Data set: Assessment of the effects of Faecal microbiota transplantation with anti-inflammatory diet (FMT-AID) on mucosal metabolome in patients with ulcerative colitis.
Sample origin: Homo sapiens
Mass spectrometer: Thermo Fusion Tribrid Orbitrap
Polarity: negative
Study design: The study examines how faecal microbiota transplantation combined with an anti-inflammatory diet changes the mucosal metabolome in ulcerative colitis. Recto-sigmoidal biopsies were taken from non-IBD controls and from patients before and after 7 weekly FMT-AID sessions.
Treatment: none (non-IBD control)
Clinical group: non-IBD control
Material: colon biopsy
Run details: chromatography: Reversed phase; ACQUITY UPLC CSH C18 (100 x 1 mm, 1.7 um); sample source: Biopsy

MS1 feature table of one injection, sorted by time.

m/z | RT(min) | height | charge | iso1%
752.551 | 11.38 | 9.5e3 | - | -
210.098 | 11.38 | 9.3e3 | - | -
608.526 | 11.38 | 8.4e3 | - | -
485.283 | 11.41 | 7.3e4 | - | -
746.514 | 11.41 | 6.5e4 | 1 | 61
173.538 | 11.41 | 4.3e4 | - | -
435.288 | 11.41 | 3.6e4 | - | -
408.216 | 11.41 | 2.4e4 | - | -
416.229 | 11.41 | 2.2e4 | - | -
616.363 | 11.41 | 2.1e4 | - | -
389.210 | 11.41 | 1.8e4 | - | -
404.265 | 11.41 | 1.6e4 | - | -
452.287 | 11.41 | 1.6e4 | - | -
719.535 | 11.41 | 1.5e4 | - | -
701.533 | 11.41 | 1.4e4 | - | -
571.469 | 11.41 | 1.2e4 | - | -
199.098 | 11.41 | 9.0e3 | - | -
455.266 | 11.41 | 8.7e3 | - | -
363.222 | 11.41 | 8.2e3 | - | -
786.530 | 11.41 | 7.6e3 | - | -
138.056 | 11.41 | 7.5e3 | - | -
524.336 | 11.44 | 9.5e4 | 1 | 30
327.191 | 11.44 | 6.4e4 | - | -
401.246 | 11.44 | 5.9e4 | - | -
424.255 | 11.44 | 3.1e4 | - | -
434.304 | 11.44 | 2.9e4 | - | -
344.281 | 11.44 | 2.8e4 | - | -
433.273 | 11.44 | 2.8e4 | - | -
437.304 | 11.44 | 1.4e4 | - | -
479.266 | 11.44 | 1.2e4 | - | -
463.284 | 11.44 | 9.2e3 | - | -
477.299 | 11.44 | 7.4e3 | - | -
375.231 | 11.47 | 7.3e4 | 1 | 22
381.247 | 11.47 | 2.5e4 | - | -
436.301 | 11.47 | 2.0e4 | - | -
536.209 | 11.47 | 1.7e4 | - | -
327.291 | 11.47 | 1.6e4 | - | -
548.409 | 11.47 | 1.1e4 | - | -
353.180 | 11.47 | 1.1e4 | - | -
381.232 | 11.47 | 1.1e4 | - | -
359.296 | 11.47 | 1.1e4 | - | -
465.359 | 11.47 | 9.2e3 | - | -
557.289 | 11.47 | 7.4e3 | - | -
504.271 | 11.50 | 6.4e4 | 1 | 19
400.343 | 11.50 | 2.7e4 | - | -
325.174 | 11.50 | 2.2e4 | - | -
311.179 | 11.50 | 2.0e4 | - | -
325.175 | 11.50 | 1.7e4 | - | -
321.220 | 11.50 | 1.4e4 | - | -
369.205 | 11.50 | 1.2e4 | - | -
205.072 | 11.50 | 9.6e3 | - | -
118.933 | 11.50 | 7.7e3 | - | -
310.178 | 11.50 | 7.7e3 | - | -
209.095 | 11.53 | 9.1e4 | - | -
409.272 | 11.53 | 3.5e4 | - | -
468.310 | 11.53 | 3.2e4 | - | -
112.051 | 11.53 | 2.2e4 | - | -
311.159 | 11.53 | 2.0e4 | - | -
354.219 | 11.53 | 9.2e3 | - | -
135.031 | 11.53 | 9.2e3 | - | -
138.020 | 11.53 | 8.2e3 | - | -
159.103 | 11.53 | 7.2e3 | - | -
592.362 | 11.56 | 6.9e4 | 1 | 28
323.169 | 11.56 | 3.7e4 | - | -
328.183 | 11.56 | 3.3e4 | - | -
439.283 | 11.56 | 2.7e4 | - | -
744.556 | 11.56 | 2.1e4 | 1 | 52
666.060 | 11.56 | 1.2e4 | - | -
475.290 | 11.56 | 9.3e3 | - | -
850.562 | 11.56 | 8.9e3 | - | -
715.512 | 11.56 | 8.5e3 | - | -
526.352 | 11.59 | 8.3e4 | 1 | 30
722.514 | 11.59 | 8.2e4 | 1 | 46
504.310 | 11.59 | 8.0e4 | 1 | 26
804.578 | 11.59 | 6.7e4 | - | -
832.609 | 11.59 | 3.0e4 | 1 | 44
277.217 | 11.59 | 1.9e4 | - | -
467.314 | 11.59 | 1.6e4 | - | -
439.380 | 11.59 | 1.5e4 | - | -
574.498 | 11.59 | 1.4e4 | - | -
283.138 | 11.59 | 1.4e4 | - | -
698.514 | 11.59 | 1.0e4 | - | -
501.314 | 11.59 | 9.5e3 | - | -
377.210 | 11.59 | 9.5e3 | - | -
511.274 | 11.59 | 8.6e3 | - | -
242.176 | 11.59 | 7.2e3 | - | -
776.543 | 11.62 | 2.8e4 | 1 | 50
486.286 | 11.62 | 2.6e4 | - | -
582.511 | 11.62 | 1.1e4 | - | -
515.281 | 11.62 | 1.0e4 | - | -
552.331 | 11.62 | 9.0e3 | - | -
88.040 | 11.62 | 8.6e3 | - | -
168.030 | 11.62 | 8.5e3 | - | -
415.226 | 11.65 | 8.4e4 | - | -
453.232 | 11.65 | 6.6e4 | 1 | 27
580.495 | 11.65 | 5.0e4 | 1 | 31
337.184 | 11.65 | 3.0e4 | - | -
510.293 | 11.65 | 2.8e4 | - | -
309.153 | 11.65 | 2.7e4 | - | -
265.157 | 11.65 | 2.2e4 | - | -
